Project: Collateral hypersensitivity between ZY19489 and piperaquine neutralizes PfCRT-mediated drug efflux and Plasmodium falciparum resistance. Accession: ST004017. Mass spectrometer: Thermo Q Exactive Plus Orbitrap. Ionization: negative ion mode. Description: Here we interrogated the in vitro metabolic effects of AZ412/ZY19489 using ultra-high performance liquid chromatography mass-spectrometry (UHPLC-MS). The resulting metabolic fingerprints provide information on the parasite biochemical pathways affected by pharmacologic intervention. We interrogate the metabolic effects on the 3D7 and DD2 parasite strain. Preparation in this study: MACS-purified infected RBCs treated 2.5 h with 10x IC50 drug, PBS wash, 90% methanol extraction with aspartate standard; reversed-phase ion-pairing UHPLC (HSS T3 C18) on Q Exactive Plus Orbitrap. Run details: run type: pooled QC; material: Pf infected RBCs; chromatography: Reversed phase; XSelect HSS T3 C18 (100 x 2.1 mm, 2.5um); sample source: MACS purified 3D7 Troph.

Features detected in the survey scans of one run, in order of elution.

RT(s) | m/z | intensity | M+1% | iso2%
1301 | 711.664 | 5.2e4 | - | -
1302 | 806.739 | 2.1e5 | 56 | -
1302 | 438.342 | 5.1e4 | - | -
1303 | 486.393 | 3.4e5 | - | -
1303 | 373.272 | 1.8e5 | - | -
1303 | 395.245 | 1.5e5 | - | -
1303 | 417.335 | 1.2e5 | - | -
1303 | 597.307 | 2.8e5 | 30 | -
1303 | 481.366 | 2.0e5 | 29 | -
1303 | 357.314 | 1.9e5 | 23 | -
1303 | 338.272 | 1.5e5 | 20 | -
1303 | 389.290 | 1.5e5 | - | -
1303 | 344.287 | 1.2e5 | - | -
1303 | 266.213 | 1.2e5 | - | -
1303 | 662.612 | 8.5e4 | 42 | -
1303 | 468.382 | 6.1e4 | - | -
1304 | 416.313 | 2.0e5 | 29 | -
1304 | 466.392 | 1.3e5 | 28 | -
1304 | 365.269 | 9.1e4 | - | -
1304 | 605.492 | 5.3e4 | - | -
1304 | 424.345 | 5.2e5 | 26 | -
1304 | 378.339 | 2.6e5 | 26 | -
1304 | 451.356 | 1.5e5 | - | -
1304 | 379.254 | 7.8e4 | - | -
1305 | 500.372 | 1.4e5 | - | -
1305 | 339.292 | 1.0e5 | - | -
1305 | 452.340 | 8.4e4 | - | -
1305 | 425.377 | 6.8e4 | - | -
1305 | 478.319 | 6.3e4 | - | -
1306 | 442.366 | 1.5e5 | 24 | -
1306 | 425.268 | 7.5e4 | - | -
1306 | 272.224 | 4.7e5 | 17 | -
1306 | 792.723 | 1.2e5 | 54 | -
1306 | 334.242 | 1.0e5 | - | -
1306 | 378.249 | 8.1e4 | - | -
1306 | 295.240 | 6.0e4 | - | -
1306 | 507.346 | 5.3e4 | - | -
1307 | 509.364 | 4.5e5 | 25 | -
1307 | 519.401 | 4.0e5 | 26 | -
1307 | 495.380 | 3.5e5 | 22 | -
1307 | 554.492 | 2.1e5 | 36 | -
1307 | 518.405 | 2.1e5 | - | -
1307 | 470.398 | 1.2e5 | 30 | -
1307 | 425.260 | 8.3e4 | - | -
1307 | 377.283 | 7.8e4 | - | -
1307 | 317.261 | 7.6e4 | - | -
1307 | 510.418 | 7.5e4 | - | -
1307 | 478.392 | 7.5e4 | - | -
1307 | 499.341 | 7.2e4 | - | -
1307 | 449.353 | 7.0e4 | - | -
1307 | 473.398 | 6.4e4 | - | -
1307 | 522.285 | 2.3e5 | 28 | -
1307 | 827.761 | 8.0e4 | 46 | -
1307 | 556.472 | 7.2e4 | - | -
1307 | 412.273 | 5.2e4 | - | -
1308 | 517.441 | 1.1e5 | 29 | -
1308 | 483.346 | 4.5e5 | 27 | 6
1308 | 606.451 | 6.6e4 | - | -
1308 | 561.448 | 6.5e4 | - | -
1309 | 459.338 | 1.6e5 | 33 | 32
1309 | 530.461 | 1.3e5 | - | -
1309 | 551.443 | 7.3e4 | - | -
1310 | 531.457 | 5.2e5 | 31 | 5
1310 | 428.315 | 4.3e5 | 22 | -
1310 | 565.427 | 8.5e4 | 29 | -
1310 | 423.361 | 6.5e4 | - | -
1310 | 369.314 | 6.0e4 | - | -
1310 | 509.290 | 5.4e4 | - | -
1310 | 304.229 | 2.2e5 | 20 | -
1310 | 299.260 | 1.1e5 | - | -
1310 | 575.464 | 8.6e4 | - | -
1310 | 497.434 | 7.5e4 | - | -
1311 | 552.439 | 6.8e4 | - | -
1312 | 447.363 | 1.5e5 | 24 | -
1312 | 339.303 | 2.9e5 | 22 | -
1313 | 283.229 | 5.5e4 | - | -
1313 | 297.245 | 2.3e5 | 19 | -
1313 | 496.378 | 6.4e4 | - | -
1313 | 450.325 | 5.7e4 | - | -
1314 | 343.268 | 1.7e5 | 21 | -
1314 | 579.477 | 1.6e5 | 37 | -
1314 | 559.435 | 1.5e5 | 29 | -
1314 | 596.576 | 1.4e5 | 38 | -
1314 | 425.304 | 1.3e5 | - | -
1314 | 408.314 | 1.1e5 | - | -
1314 | 392.330 | 6.4e4 | - | -
1315 | 359.293 | 1.4e5 | - | -
1315 | 382.298 | 3.4e5 | 26 | -
1315 | 365.283 | 1.0e5 | 25 | -
1316 | 351.223 | 2.5e5 | 20 | -
1316 | 385.309 | 1.7e5 | 21 | -
1316 | 447.326 | 9.3e4 | 31 | -
1317 | 327.256 | 2.3e5 | - | -
1317 | 346.240 | 1.6e5 | 22 | -
1317 | 500.325 | 5.9e4 | - | -
1317 | 340.287 | 5.7e4 | - | -
1318 | 521.398 | 2.2e5 | 30 | -
1318 | 653.305 | 6.7e4 | 40 | -
1318 | 445.359 | 6.7e4 | - | -
1318 | 484.378 | 3.9e5 | 27 | -
1318 | 323.272 | 8.4e4 | - | -
1318 | 538.461 | 5.5e4 | - | -
1319 | 614.514 | 5.5e4 | 37 | -
1320 | 321.212 | 3.2e5 | 17 | -
1320 | 476.281 | 1.1e5 | 27 | 29
1320 | 485.362 | 3.6e5 | 26 | -
1320 | 406.346 | 1.7e5 | 27 | -
1320 | 433.358 | 1.0e5 | - | -
1320 | 374.293 | 5.3e4 | - | -
1321 | 444.346 | 1.2e5 | - | -
1321 | 539.445 | 6.5e4 | - | -
1321 | 427.357 | 6.2e4 | - | -
1321 | 455.351 | 2.6e5 | 27 | 11
1321 | 431.306 | 1.3e5 | 26 | 32
1321 | 299.260 | 1.2e5 | 21 | -
1321 | 514.380 | 7.8e4 | 34 | 32
1321 | 393.351 | 7.0e4 | - | -
1321 | 462.349 | 5.5e4 | - | -
1321 | 465.348 | 5.1e4 | - | -
1322 | 431.342 | 2.2e5 | 24 | 30
1322 | 363.223 | 1.0e5 | - | -
1322 | 630.526 | 7.4e4 | - | -
1322 | 509.434 | 6.7e4 | - | -
1322 | 590.469 | 5.2e4 | - | -
1323 | 391.311 | 7.4e4 | - | -
1324 | 568.508 | 5.2e5 | 38 | 7
1324 | 317.213 | 3.1e5 | 21 | -
1324 | 498.356 | 1.1e5 | - | -
1324 | 336.256 | 8.5e4 | - | -
1324 | 560.412 | 1.2e5 | - | -
1324 | 758.501 | 8.6e4 | - | -
1324 | 493.401 | 8.2e4 | - | -
1324 | 463.369 | 7.9e4 | - | -
1324 | 531.424 | 7.2e4 | - | -
1324 | 823.765 | 5.3e4 | 61 | -
1324 | 654.545 | 5.2e4 | - | -
1325 | 855.791 | 4.3e5 | 54 | 15
1325 | 561.408 | 1.5e5 | 27 | -
1325 | 503.425 | 1.3e5 | 36 | -
1325 | 485.351 | 8.2e4 | 31 | -
1325 | 428.379 | 7.6e4 | - | -
1325 | 547.432 | 7.0e4 | - | -
1325 | 604.419 | 6.8e4 | - | -
1325 | 605.415 | 6.6e4 | - | -
1325 | 321.245 | 6.2e4 | - | -
1326 | 877.773 | 2.2e5 | 55 | 15
1326 | 625.339 | 1.4e5 | 35 | -
1326 | 759.668 | 8.8e4 | 56 | -
1326 | 528.476 | 1.7e5 | 34 | -
1326 | 782.501 | 7.5e4 | - | -
1326 | 343.298 | 5.3e4 | - | -
1327 | 297.244 | 1.8e5 | 20 | -
1327 | 387.324 | 9.8e4 | - | -
1327 | 783.698 | 7.3e4 | 50 | -
1327 | 470.434 | 5.6e4 | - | -
1328 | 427.410 | 1.1e5 | - | -
1328 | 427.414 | 5.2e4 | - | -
1329 | 526.461 | 5.3e5 | 34 | 6
1329 | 517.441 | 7.4e4 | 30 | -
1329 | 502.416 | 5.2e4 | - | -
1329 | 391.275 | 4.5e5 | 22 | 34
1329 | 455.424 | 2.6e5 | 31 | -
1329 | 401.304 | 1.4e5 | 22 | -
1329 | 477.336 | 7.2e4 | - | -
1329 | 329.192 | 5.6e4 | - | -
1329 | 433.321 | 5.1e4 | - | -
1330 | 269.250 | 2.2e5 | 20 | -
1330 | 395.249 | 1.8e5 | 23 | -
1330 | 354.267 | 1.0e5 | - | -
1330 | 414.288 | 1.5e5 | 18 | -
1330 | 311.297 | 1.5e5 | 24 | -
1331 | 483.383 | 4.3e5 | 28 | 5
1331 | 481.403 | 2.1e5 | 28 | 28
1331 | 373.309 | 1.2e5 | 20 | -
1331 | 365.283 | 7.8e4 | - | -
1332 | 306.245 | 1.0e5 | - | -
1332 | 458.354 | 5.8e4 | - | -
1332 | 482.399 | 1.9e5 | 31 | -
1332 | 589.407 | 5.2e4 | - | -
1333 | 444.346 | 1.7e5 | 21 | -
1334 | 497.398 | 2.3e5 | 28 | -
1334 | 466.367 | 1.6e5 | 29 | -
1334 | 571.446 | 1.1e5 | 30 | -
1334 | 582.451 | 9.4e4 | 36 | -
1335 | 411.325 | 3.4e5 | 25 | -
1336 | 447.346 | 2.1e5 | 25 | -
1336 | 478.392 | 1.7e5 | 33 | -
1336 | 299.260 | 1.4e5 | 20 | -
1336 | 441.408 | 1.2e5 | 28 | -
1337 | 492.408 | 4.1e5 | 33 | 5
1337 | 380.263 | 1.2e5 | 22 | -
1337 | 469.403 | 4.8e5 | 30 | 4
1337 | 445.359 | 8.8e4 | 33 | 31
1338 | 380.283 | 1.3e5 | 23 | -
1338 | 435.361 | 9.9e4 | 28 | -
1338 | 424.271 | 7.0e4 | - | -
1339 | 340.251 | 4.6e5 | 21 | -
1339 | 439.276 | 1.1e5 | 24 | -
1339 | 309.206 | 1.6e5 | 16 | -
1340 | 289.220 | 4.1e5 | 17 | -
1340 | 333.228 | 1.8e5 | 14 | -
1340 | 472.378 | 1.7e5 | 23 | -
1340 | 288.224 | 1.0e5 | - | -
1340 | 323.191 | 9.4e4 | - | -
1340 | 332.231 | 8.4e4 | - | -
1340 | 510.419 | 7.3e4 | 31 | -
1340 | 376.324 | 6.4e4 | 28 | -
1340 | 570.524 | 5.8e4 | 37 | -
1340 | 510.430 | 5.3e4 | - | -
1340 | 454.356 | 3.7e5 | 27 | -
1340 | 326.272 | 1.1e5 | 22 | -
1340 | 460.321 | 1.1e5 | 26 | -
1341 | 552.477 | 6.7e4 | 36 | -
1342 | 469.440 | 3.7e5 | 30 | -
1342 | 430.331 | 1.3e5 | 20 | -
1342 | 489.280 | 6.1e4 | - | -
1342 | 495.346 | 5.3e4 | - | -
1342 | 531.457 | 8.8e4 | 30 | -
1342 | 301.219 | 7.2e4 | - | -
1343 | 299.203 | 3.4e5 | 21 | -
1343 | 361.221 | 8.7e4 | - | -
1344 | 447.338 | 2.1e5 | 26 | 23
1344 | 339.303 | 1.4e5 | 22 | -
1344 | 464.340 | 6.5e4 | - | -
1344 | 430.376 | 6.4e4 | - | -
1344 | 483.302 | 6.0e4 | - | -
1345 | 371.330 | 7.2e4 | - | -
1345 | 524.338 | 5.3e4 | - | -
1346 | 443.313 | 1.2e5 | 20 | -
1346 | 398.309 | 6.0e4 | - | -
1346 | 442.316 | 5.3e4 | - | -
1347 | 399.306 | 2.8e5 | - | -
1347 | 473.266 | 5.5e4 | - | -
